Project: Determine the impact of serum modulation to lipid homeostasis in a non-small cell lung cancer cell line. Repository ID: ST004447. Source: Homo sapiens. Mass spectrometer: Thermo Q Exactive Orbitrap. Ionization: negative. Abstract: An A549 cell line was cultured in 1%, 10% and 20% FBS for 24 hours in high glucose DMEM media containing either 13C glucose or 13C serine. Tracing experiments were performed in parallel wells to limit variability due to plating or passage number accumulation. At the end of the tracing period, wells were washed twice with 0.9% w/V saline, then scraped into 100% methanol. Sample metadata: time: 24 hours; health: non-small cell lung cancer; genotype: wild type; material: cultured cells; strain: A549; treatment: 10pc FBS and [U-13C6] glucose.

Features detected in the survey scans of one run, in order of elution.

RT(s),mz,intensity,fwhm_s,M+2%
1803,981.205,6.0e4,6,-
1803,439.416,5.0e4,43,-
1803,738.143,4.9e4,7,-
1803,787.177,4.7e4,24,-
1804,982.193,4.5e4,7,-
1805,1013.242,4.9e4,20,-
1805,1100.217,4.4e4,15,-
1806,1041.200,4.4e4,15,-
1807,933.195,5.3e4,94,-
1807,499.436,4.7e4,14,-
1808,602.130,5.6e4,146,-
1808,969.214,5.1e4,29,-
1810,1174.246,5.4e4,8,-
1810,853.226,4.8e4,8,-
1810,1105.214,5.0e4,27,-
1810,709.104,4.7e4,12,-
1811,911.169,5.3e4,64,-
1811,461.100,4.7e4,92,-
1811,511.123,4.7e4,13,-
1811,495.479,4.4e4,9,-
1812,383.143,9.0e4,602,-
1812,1142.207,6.0e4,9,-
1812,526.107,5.6e4,18,-
1812,723.163,5.3e4,9,-
1812,913.137,4.8e4,14,-
1813,1065.252,8.8e4,149,-
1813,1168.255,5.9e4,50,-
1813,577.116,4.6e4,3,-
1814,738.143,4.7e4,8,-
1816,1127.289,4.5e4,21,-
1816,507.121,4.4e4,14,-
1818,1005.195,5.5e4,117,-
1818,817.141,5.2e4,61,-
1818,1046.206,4.6e4,14,-
1818,1045.218,9.0e4,61,-
1818,1050.226,5.7e4,203,-
1818,1071.225,5.2e4,28,-
1818,268.801,4.9e4,12,-
1818,473.099,4.8e4,41,-
1818,853.226,4.8e4,5,-
1818,873.194,4.6e4,10,-
1819,622.117,6.8e4,764,-
1819,783.143,4.8e4,10,-
1819,787.177,4.8e4,9,-
1819,911.169,4.7e4,16,-
1820,849.123,5.7e4,481,-
1821,997.210,4.4e4,9,-
1821,802.216,4.9e4,5,-
1822,565.145,5.5e4,219,-
1822,738.143,4.8e4,17,-
1822,566.085,4.6e4,20,-
1822,851.191,4.5e4,4,-
1822,1101.237,4.5e4,9,-
1823,543.096,5.0e4,10,-
1823,976.214,4.8e4,28,-
1823,697.149,5.0e4,27,-
1824,1037.223,4.9e4,19,-
1825,975.182,4.7e4,8,-
1826,1041.200,4.6e4,20,-
1826,1169.226,5.4e4,36,-
1828,645.153,4.5e4,13,-
1829,558.103,6.3e4,55,-
1829,477.086,5.5e4,74,-
1829,634.153,5.2e4,5,-
1829,572.118,5.1e4,9,-
1829,299.866,4.4e4,6,-
1829,983.229,6.2e4,654,-
1829,1110.223,5.0e4,18,-
1829,591.123,4.6e4,18,-
1831,753.128,4.5e4,6,-
1832,987.224,4.8e4,55,-
1834,555.499,4.9e4,26,-
1834,853.226,4.5e4,12,-
1834,912.170,1.4e5,568,-
1835,1078.193,6.3e4,33,-
1835,815.139,4.9e4,9,-
1835,744.208,4.7e4,50,-
1836,1105.214,5.6e4,17,-
1836,1005.194,4.6e4,22,-
1837,814.158,4.4e4,5,-
1837,1046.206,5.7e4,11,-
1837,1040.227,4.9e4,58,-
1840,975.183,5.1e4,11,-
1840,810.197,6.4e4,166,-
1840,1045.720,6.3e4,244,-
1840,697.149,4.8e4,15,-
1841,1040.197,1.5e5,546,-
1841,265.148,1.0e5,815,-
1841,783.143,5.4e4,28,-
1841,1071.224,5.2e4,11,-
1841,634.153,4.7e4,9,-
1841,557.099,2.3e5,990,-
1841,551.164,6.7e4,768,-
1841,647.130,4.8e4,22,-
1841,1110.222,4.6e4,7,-
1841,499.436,4.5e4,21,-
1843,1127.289,4.7e4,8,-
1843,1114.240,4.5e4,15,-
1844,537.112,1.4e5,967,-
1844,866.170,4.5e4,8,-
